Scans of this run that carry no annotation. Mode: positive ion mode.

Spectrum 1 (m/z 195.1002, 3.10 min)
M/Z & Rel. Int. \\
83.0885 & 22 \\
97.9911 & 27 \\
98.0599 & 24 \\
107.0492 & 29 \\
112.9948 & 26 \\
121.0638 & 26 \\
123.0440 & 10 \\
135.0422 & 100 \\
136.0478 & 18 \\
143.0011 & 32 \\
153.0467 & 32 \\
161.0872 & 18 \\
177.1261 & 15 \\
188.9135 & 14 \\
190.0054 & 28 \\
192.9421 & 23 \\

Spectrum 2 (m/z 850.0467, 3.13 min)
M/Z & Rel. Int. \\
83.0498 & 5 \\
126.9650 & 4 \\
129.1032 & 4 \\
164.9577 & 5 \\
165.9398 & 7 \\
167.9391 & 4 \\
176.9895 & 4 \\
208.9696 & 4 \\
225.9306 & 12 \\
227.9253 & 11 \\
245.9372 & 5 \\
246.9167 & 4 \\
247.9279 & 10 \\
289.9431 & 4 \\
317.9351 & 4 \\
321.9229 & 4 \\
346.0944 & 4 \\
398.9601 & 5 \\
415.7607 & 5 \\
434.1381 & 4 \\
453.0962 & 4 \\
463.1634 & 4 \\
542.1057 & 4 \\
543.9543 & 8 \\
545.9931 & 4 \\
655.9683 & 7 \\
675.9751 & 13 \\
676.9756 & 6 \\
703.3840 & 4 \\
775.0314 & 4 \\
807.9095 & 5 \\
808.0035 & 100 \\
808.9606 & 4 \\
809.0038 & 14 \\
833.8784 & 5 \\
850.0506 & 14 \\

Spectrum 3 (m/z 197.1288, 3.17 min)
M/Z & Rel. Int. \\
81.0702 & 15 \\
90.9889 & 22 \\
91.0678 & 15 \\
96.9950 & 17 \\
101.0590 & 14 \\
105.0313 & 12 \\
123.0326 & 18 \\
123.0817 & 23 \\
137.0965 & 15 \\
139.0068 & 18 \\
140.9581 & 11 \\
141.1361 & 6 \\
146.0398 & 18 \\
150.1174 & 13 \\
151.9529 & 15 \\
154.0759 & 21 \\
157.0214 & 10 \\
167.0692 & 11 \\
169.0266 & 10 \\
181.0841 & 18 \\
183.0361 & 15 \\
187.0323 & 18 \\
197.1316 & 100 \\

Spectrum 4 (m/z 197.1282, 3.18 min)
M/Z & Rel. Int. \\
111.0109 & 13 \\
111.0392 & 17 \\
112.9939 & 11 \\
115.9561 & 11 \\
116.0027 & 15 \\
118.9477 & 16 \\
119.9484 & 15 \\
124.1112 & 14 \\
125.0334 & 17 \\
133.0437 & 5 \\
136.0901 & 19 \\
137.0966 & 24 \\
139.0763 & 11 \\
154.0725 & 10 \\
155.9675 & 12 \\
161.9988 & 16 \\
169.1313 & 11 \\
170.0937 & 9 \\
173.0799 & 16 \\
174.9727 & 10 \\
179.1223 & 17 \\
179.1391 & 18 \\
184.0993 & 16 \\
185.0476 & 8 \\
186.0298 & 11 \\
191.0220 & 13 \\
197.1284 & 100 \\

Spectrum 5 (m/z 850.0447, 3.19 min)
M/Z & Rel. Int. \\
136.0851 & 6 \\
139.0048 & 5 \\
164.9618 & 12 \\
175.9887 & 8 \\
222.9630 & 5 \\
225.9329 & 5 \\
227.9259 & 16 \\
228.9142 & 7 \\
248.9151 & 13 \\
268.8524 & 7 \\
270.9997 & 5 \\
299.9352 & 10 \\
302.9181 & 5 \\
305.1204 & 5 \\
310.9042 & 6 \\
314.8647 & 6 \\
319.9225 & 5 \\
321.8209 & 5 \\
337.9329 & 5 \\
369.2344 & 5 \\
385.1486 & 7 \\
411.9417 & 5 \\
424.2339 & 6 \\
523.9337 & 5 \\
543.9639 & 12 \\
561.9889 & 6 \\
563.9672 & 7 \\
655.9642 & 5 \\
676.0003 & 11 \\
693.9914 & 5 \\
721.9645 & 5 \\
764.3810 & 6 \\
808.0002 & 100 \\
808.9988 & 9 \\
838.7892 & 6 \\
850.0573 & 23 \\

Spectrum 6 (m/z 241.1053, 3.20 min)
M/Z & Rel. Int. \\
81.0673 & 4 \\
83.0467 & 9 \\
83.0857 & 17 \\
115.0041 & 12 \\
124.9914 & 9 \\
126.9727 & 8 \\
134.0622 & 9 \\
139.0039 & 7 \\
140.0092 & 5 \\
141.0402 & 9 \\
141.0859 & 11 \\
151.9753 & 8 \\
155.0399 & 7 \\
162.0070 & 7 \\
167.0624 & 5 \\
174.0712 & 6 \\
179.0020 & 5 \\
183.0305 & 7 \\
187.1118 & 10 \\
189.0959 & 5 \\
198.9250 & 12 \\
205.1273 & 8 \\
209.1507 & 7 \\
212.0364 & 6 \\
221.1053 & 7 \\
221.9479 & 7 \\
241.1084 & 100 \\

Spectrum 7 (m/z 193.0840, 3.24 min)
M/Z & Rel. Int. \\
96.9942 & 44 \\
107.0475 & 32 \\
121.0663 & 33 \\
123.0904 & 47 \\
123.9639 & 42 \\
124.0856 & 42 \\
130.0647 & 31 \\
135.0430 & 86 \\
138.0604 & 54 \\
151.0720 & 41 \\
151.1127 & 49 \\
153.0529 & 49 \\
155.0821 & 38 \\
158.0645 & 38 \\
158.0927 & 38 \\
159.0156 & 53 \\
167.1218 & 47 \\
169.9462 & 100 \\
170.9800 & 37 \\
173.0327 & 53 \\
174.9944 & 28 \\
177.1618 & 35 \\
181.2264 & 47 \\
193.0858 & 88 \\

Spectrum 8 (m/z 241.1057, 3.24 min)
M/Z & Rel. Int. \\
93.0697 & 9 \\
95.0856 & 7 \\
98.9859 & 9 \\
101.0611 & 11 \\
122.1051 & 8 \\
123.0811 & 7 \\
125.0664 & 11 \\
140.9227 & 12 \\
141.0178 & 8 \\
151.0216 & 11 \\
153.0947 & 19 \\
154.8315 & 6 \\
157.0149 & 8 \\
160.9934 & 10 \\
161.1323 & 8 \\
176.9383 & 16 \\
179.0365 & 9 \\
181.0810 & 8 \\
182.9582 & 9 \\
183.1015 & 11 \\
190.1279 & 6 \\
193.0304 & 14 \\
193.0533 & 12 \\
194.1333 & 11 \\
195.1359 & 8 \\
203.0199 & 8 \\
205.1314 & 7 \\
211.0902 & 8 \\
213.0485 & 11 \\
223.1534 & 7 \\
223.1803 & 7 \\
225.0434 & 9 \\
225.0741 & 6 \\
227.0625 & 11 \\
233.1219 & 10 \\
241.1057 & 100 \\

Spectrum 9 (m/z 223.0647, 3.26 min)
M/Z & Rel. Int. \\
84.9624 & 16 \\
90.9967 & 22 \\
101.9473 & 16 \\
113.9665 & 12 \\
122.1025 & 27 \\
123.0807 & 22 \\
125.9383 & 17 \\
125.9959 & 17 \\
133.0135 & 35 \\
134.9386 & 17 \\
139.0058 & 31 \\
142.9675 & 22 \\
144.0425 & 22 \\
149.0213 & 95 \\
155.0022 & 20 \\
159.1346 & 24 \\
159.9720 & 18 \\
176.0358 & 33 \\
179.1267 & 17 \\
186.0825 & 28 \\
189.0606 & 40 \\
190.9125 & 19 \\
190.9990 & 100 \\
193.0022 & 15 \\
198.9812 & 14 \\
199.9935 & 14 \\
203.9621 & 13 \\
204.0769 & 13 \\
205.1349 & 26 \\
205.1588 & 13 \\
207.0354 & 54 \\
208.0334 & 14 \\
209.0119 & 27 \\
216.9691 & 14 \\
221.2122 & 14 \\
223.0638 & 34 \\

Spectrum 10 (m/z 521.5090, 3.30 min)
M/Z & Rel. Int. \\
111.0791 & 14 \\
116.9870 & 15 \\
139.0116 & 28 \\
150.0459 & 21 \\
155.0698 & 13 \\
167.0314 & 14 \\
167.9386 & 24 \\
191.9272 & 23 \\
204.0908 & 22 \\
213.1221 & 14 \\
221.0744 & 13 \\
237.1100 & 27 \\
258.9621 & 13 \\
260.9360 & 13 \\
261.0118 & 16 \\
266.8281 & 14 \\
286.9645 & 16 \\
307.1534 & 14 \\
329.9586 & 16 \\
363.0176 & 18 \\
363.1409 & 13 \\
387.4374 & 13 \\
395.4856 & 69 \\
395.9915 & 13 \\
405.1785 & 14 \\
435.2265 & 13 \\
442.4879 & 66 \\
442.9879 & 40 \\
451.4979 & 91 \\
473.0925 & 13 \\
476.9940 & 14 \\
498.4901 & 100 \\
499.0021 & 15 \\
507.5051 & 26 \\
507.9941 & 21 \\
508.5064 & 27 \\

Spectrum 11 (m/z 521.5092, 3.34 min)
M/Z & Rel. Int. \\
86.0978 & 12 \\
131.0755 & 12 \\
139.0155 & 12 \\
170.9012 & 9 \\
175.0294 & 13 \\
179.1112 & 10 \\
204.9215 & 11 \\
228.9253 & 10 \\
245.9446 & 12 \\
248.0673 & 12 \\
248.1399 & 9 \\
255.1187 & 12 \\
267.1149 & 10 \\
283.1151 & 13 \\
333.1211 & 10 \\
337.1694 & 10 \\
352.1640 & 10 \\
362.9193 & 14 \\
378.0769 & 10 \\
386.6638 & 10 \\
386.9940 & 12 \\
394.8853 & 10 \\
404.9897 & 14 \\
407.2455 & 11 \\
415.0423 & 11 \\
431.0389 & 11 \\
442.4831 & 65 \\
444.4775 & 12 \\
451.4856 & 24 \\
451.9894 & 14 \\
464.2362 & 16 \\
498.4939 & 100 \\
498.9904 & 10 \\
507.5073 & 31 \\
508.0053 & 13 \\
513.8454 & 10 \\

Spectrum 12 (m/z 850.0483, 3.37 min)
M/Z & Rel. Int. \\
123.0430 & 4 \\
143.0834 & 4 \\
152.0035 & 4 \\
187.0254 & 5 \\
215.9731 & 4 \\
227.9242 & 4 \\
228.9137 & 5 \\
229.0224 & 4 \\
234.9454 & 4 \\
236.9615 & 5 \\
243.9398 & 5 \\
249.0573 & 5 \\
254.9586 & 5 \\
264.0589 & 5 \\
319.9330 & 8 \\
335.8526 & 4 \\
348.9834 & 4 \\
372.8074 & 5 \\
385.7526 & 4 \\
413.4999 & 4 \\
439.9122 & 5 \\
529.0111 & 4 \\
543.9548 & 5 \\
545.4550 & 4 \\
563.9659 & 4 \\
610.6229 & 4 \\
610.7276 & 6 \\
655.9702 & 5 \\
667.0207 & 4 \\
675.9713 & 6 \\
789.9904 & 5 \\
808.0026 & 100 \\
809.0092 & 18 \\
810.0164 & 10 \\
816.2828 & 5 \\
850.0561 & 10 \\

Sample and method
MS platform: maXis
Method: maXis
Run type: blank
Project: UCSF E lenta cultures of 30 isolates
